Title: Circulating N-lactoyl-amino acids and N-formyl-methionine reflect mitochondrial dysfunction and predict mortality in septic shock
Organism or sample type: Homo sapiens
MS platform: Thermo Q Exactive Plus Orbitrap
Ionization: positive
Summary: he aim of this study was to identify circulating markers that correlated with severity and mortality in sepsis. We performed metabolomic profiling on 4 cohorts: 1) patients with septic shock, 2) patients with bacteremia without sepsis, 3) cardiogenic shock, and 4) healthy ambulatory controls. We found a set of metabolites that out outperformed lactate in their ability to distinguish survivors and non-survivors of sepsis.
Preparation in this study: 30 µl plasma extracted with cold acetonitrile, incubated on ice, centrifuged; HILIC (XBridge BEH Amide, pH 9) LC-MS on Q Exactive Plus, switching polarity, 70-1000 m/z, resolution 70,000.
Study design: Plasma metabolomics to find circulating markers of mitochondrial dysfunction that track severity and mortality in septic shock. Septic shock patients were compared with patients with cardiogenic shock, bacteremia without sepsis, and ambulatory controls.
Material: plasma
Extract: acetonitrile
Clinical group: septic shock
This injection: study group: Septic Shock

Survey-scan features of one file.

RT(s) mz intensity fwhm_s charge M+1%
388 132.077 3.3e5 24 - -
388 161.129 2.9e5 28 - -
388 125.071 1.7e5 24 - -
388 100.112 1.7e5 19 - -
388 188.176 1.6e5 16 - -
388 586.246 1.1e5 7 - -
388 375.098 1.1e5 12 - -
388 430.162 1.0e5 12 - -
389 346.020 6.4e5 7 1 12
389 145.097 3.1e5 5 - -
389 86.060 1.7e5 18 - -
389 368.002 1.3e5 6 - -
390 164.921 1.1e6 10 - -
390 286.104 2.5e5 10 - -
390 462.176 1.7e5 11 1 33
390 298.102 1.1e5 5 - -
392 262.888 1.5e6 8 - -
392 171.076 3.9e5 25 - -
392 183.965 3.3e5 8 - -
392 240.906 3.1e5 6 - -
392 298.053 3.0e5 8 - -
392 364.171 2.7e5 6 - -
392 217.082 1.9e5 18 - -
392 264.884 1.6e5 7 - -
392 371.187 1.3e5 10 - -
392 250.038 1.2e5 7 - -
392 120.957 1.2e5 5 - -
393 137.983 1.7e6 6 - -
393 238.092 6.1e5 6 - -
393 252.977 5.2e5 5 - -
393 257.933 4.9e5 6 - -
393 158.913 4.4e5 8 - -
393 413.035 4.2e5 7 1 31
393 263.087 3.9e5 7 - -
393 293.120 3.6e5 6 - -
393 106.050 3.5e5 8 - -
393 192.050 2.9e5 8 - -
393 134.045 2.5e5 16 - -
393 86.060 2.3e5 6 - -
393 70.065 2.3e5 16 - -
393 88.039 2.2e5 6 - -
393 367.971 2.1e5 5 - -
393 235.951 2.0e5 5 - -
393 149.056 2.0e5 10 1 16
393 153.957 1.7e5 5 - -
393 372.926 1.6e5 6 - -
393 274.093 1.5e5 5 1 21
393 144.934 1.5e5 7 - -
393 179.010 1.3e5 5 - -
393 292.102 1.3e5 5 - -
393 487.920 1.2e5 5 - -
393 293.130 1.2e5 6 - -
393 377.881 1.1e5 6 - -
393 260.075 1.1e5 7 - -
393 482.965 1.1e5 5 - -
393 602.914 1.0e5 5 - -
394 205.118 1.0e6 25 - -
394 241.070 5.7e5 9 2 19
394 278.862 5.1e5 8 - -
394 317.056 4.1e5 16 1 13
394 435.017 3.2e5 8 1 24
394 144.982 2.8e5 11 - -
394 278.098 1.9e5 5 1 19
394 343.161 1.5e5 7 - -
394 128.071 1.3e5 26 - -
394 227.114 1.3e5 6 - -
394 146.980 1.3e5 10 - -
395 118.086 1.7e6 19 - -
395 191.103 1.6e6 18 1 7
395 116.071 1.2e6 20 1 5
395 382.837 4.7e5 8 - -
395 157.061 4.1e5 23 1 9
395 104.071 3.2e5 21 - -
395 398.811 2.7e5 7 - -
395 86.096 2.6e5 112 - -
395 261.109 2.4e5 7 - -
395 284.870 2.2e5 5 - -
395 456.998 2.0e5 5 - -
395 230.116 1.7e5 7 - -
395 231.098 1.7e5 6 - -
395 466.171 1.6e5 5 - -
395 243.098 1.3e5 6 - -
395 146.027 1.2e5 11 - -
395 97.040 1.2e5 23 - -
395 137.071 1.2e5 19 - -
395 404.819 1.1e5 8 - -
395 518.760 1.0e5 6 - -
395 262.177 1.0e5 5 - -
395 72.081 1.0e5 24 - -
395 115.050 9.7e4 24 - -
396 84.044 1.1e6 24 - -
396 286.140 6.0e5 5 - -
396 74.096 5.9e5 25 - -
396 75.055 3.9e5 18 - -
396 365.174 3.6e5 5 - -
396 350.156 2.3e5 5 - -
396 90.055 2.3e5 25 - -
396 180.894 2.3e5 5 - -
396 162.076 2.0e5 71 - -
396 180.088 1.9e5 6 - -
